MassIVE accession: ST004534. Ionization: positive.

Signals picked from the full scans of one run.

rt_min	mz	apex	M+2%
0.67	487.361	3.3e4	-
0.67	499.451	2.3e4	-
0.68	480.282	4.4e5	-
0.68	463.287	1.7e5	-
0.68	454.171	1.7e5	-
0.68	478.865	1.6e5	-
0.68	457.270	1.5e5	-
0.68	474.348	1.5e5	-
0.68	458.353	1.1e5	-
0.68	493.388	1.0e5	-
0.68	497.276	1.0e5	-
0.68	498.239	1.0e5	-
0.68	468.441	9.3e4	-
0.68	487.298	7.5e4	-
0.68	463.448	7.2e4	-
0.68	467.538	7.0e4	-
0.68	496.304	5.6e4	-
0.68	481.262	5.6e4	-
0.68	459.259	5.5e4	-
0.68	459.179	4.7e4	-
0.68	484.472	4.6e4	-
0.68	462.277	4.6e4	-
0.68	496.420	4.3e4	-
0.68	485.274	3.6e4	-
0.68	467.224	3.5e4	-
0.68	459.306	3.0e4	-
0.68	483.366	2.7e4	-
0.68	467.946	2.4e4	-
0.68	473.198	2.3e4	-
0.68	450.357	2.2e4	-
0.68	460.359	2.1e4	-
0.68	462.394	2.0e4	-
0.68	495.978	2.0e4	-
0.68	499.377	1.9e4	-
0.77	504.342	4.8e4	-
0.79	524.395	4.5e4	-
0.80	502.397	4.5e4	-
0.80	511.458	4.2e4	-
0.81	535.545	4.8e4	-
0.81	531.510	4.5e4	-
